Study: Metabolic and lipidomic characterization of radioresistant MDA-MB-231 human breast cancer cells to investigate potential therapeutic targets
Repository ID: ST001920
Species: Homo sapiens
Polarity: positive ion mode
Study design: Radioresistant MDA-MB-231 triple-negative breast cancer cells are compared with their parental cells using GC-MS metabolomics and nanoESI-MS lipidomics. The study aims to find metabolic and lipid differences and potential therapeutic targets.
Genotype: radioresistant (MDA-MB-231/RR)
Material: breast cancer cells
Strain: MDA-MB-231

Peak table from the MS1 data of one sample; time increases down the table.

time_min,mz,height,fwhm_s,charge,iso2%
1.76,798.0,2.0e4,3,-,-
1.77,814.6,3.1e4,7,-,-
1.77,822.6,2.9e4,16,-,-
1.77,784.1,2.2e4,1,-,-
1.77,747.4,2.2e4,8,-,-
1.77,833.0,3.4e4,4,-,-
1.77,782.7,3.1e4,4,-,-
1.77,772.7,2.6e4,10,-,-
1.77,1035.3,2.9e4,15,-,-
1.77,641.4,2.3e4,4,-,-
1.77,594.4,4.4e4,6,-,-
1.77,1036.6,3.6e4,4,-,-
1.77,687.3,2.3e4,10,-,-
1.77,598.8,2.2e4,7,-,-
1.77,704.4,2.6e4,5,-,-
1.77,1014.7,2.6e4,6,-,-
1.77,750.3,2.4e4,6,-,-
1.77,766.3,2.4e4,6,-,-
1.77,809.5,2.4e4,4,-,-
1.77,591.7,2.2e4,2,-,-
1.77,744.4,2.1e4,10,-,-
1.78,804.9,3.9e4,4,-,-
1.78,623.6,2.7e4,4,-,-
1.78,1036.2,2.6e4,2,-,-
1.78,532.4,2.5e4,1,-,-
1.78,831.2,2.3e4,7,-,-
1.78,790.1,3.6e4,11,1,-
1.78,612.9,3.1e4,6,-,-
1.78,798.8,2.8e4,6,-,-
1.78,522.7,2.7e4,11,-,-
1.78,684.2,2.7e4,4,-,-
1.78,706.7,2.1e4,5,-,-
1.78,817.8,3.7e4,5,-,-
1.78,577.7,3.0e4,3,-,-
1.78,792.3,2.9e4,11,-,-
1.78,796.8,2.9e4,8,-,-
1.78,607.4,2.6e4,3,-,-
1.78,590.8,2.5e4,4,-,-
1.78,777.1,2.1e4,5,-,-
1.78,624.1,2.1e4,5,-,-
1.78,1032.9,2.0e4,1,-,-
1.78,532.2,4.2e4,7,1,-
1.78,609.7,3.8e4,2,-,-
1.78,810.6,2.8e4,13,-,-
1.78,836.4,2.1e4,3,-,-
1.78,1009.5,4.3e4,16,-,-
1.78,585.3,3.6e4,3,-,-
1.78,823.1,3.2e4,5,-,-
1.78,1168.4,2.4e4,6,1,-
1.78,563.8,2.1e4,1,-,-
1.79,795.9,2.6e4,3,-,-
1.79,533.2,2.4e4,10,-,-
1.79,575.6,2.4e4,8,-,-
1.79,686.0,2.4e4,7,-,-
1.79,806.6,2.1e4,1,-,-
1.79,815.2,3.6e4,6,-,-
1.79,734.4,3.5e4,5,1,-
1.79,721.5,2.6e4,2,-,-
1.79,584.6,2.3e4,1,-,-
1.79,811.6,2.2e4,2,-,-
1.79,576.1,3.5e4,1,-,-
1.79,895.5,3.0e4,13,-,-
1.79,835.1,2.9e4,8,-,-
1.79,531.8,2.9e4,6,-,-
1.79,808.5,2.6e4,4,-,-
1.79,565.0,2.2e4,7,-,-
1.79,504.6,2.4e4,5,-,-
1.79,1040.5,2.3e4,1,1,-
1.79,835.7,2.0e4,3,-,-
1.79,818.3,3.9e4,9,-,-
1.79,508.6,3.7e4,4,-,-
1.79,815.2,3.4e4,12,-,-
1.79,762.7,3.1e4,2,1,-
1.79,627.2,3.1e4,5,1,-
1.79,799.7,3.0e4,7,-,-
1.79,721.3,2.9e4,4,-,-
1.79,641.2,2.5e4,8,-,-
1.79,1007.3,2.3e4,2,-,-
1.79,707.4,2.2e4,2,-,-
1.79,752.4,2.0e4,2,-,-
1.80,833.2,3.3e4,4,-,-
1.80,985.1,2.8e4,6,-,-
1.80,641.1,2.7e4,17,1,-
1.80,626.1,2.3e4,2,-,-
1.80,719.4,2.0e4,6,-,-
1.80,613.0,3.2e4,4,1,-
1.80,680.1,2.7e4,8,1,-
1.80,625.4,2.7e4,2,-,-
1.80,591.7,2.7e4,6,-,-
1.80,706.4,2.3e4,13,1,-
1.80,825.7,2.1e4,1,-,-
1.80,642.4,2.0e4,6,-,-
1.80,595.3,4.0e4,2,-,-
1.80,985.3,3.1e4,3,-,-
1.80,586.2,2.4e4,2,-,-
1.80,796.2,2.4e4,5,-,-
1.80,685.7,2.0e4,5,-,-
1.80,677.3,2.0e4,3,-,-
1.80,798.0,2.5e4,3,-,-
1.80,777.3,2.3e4,3,-,-
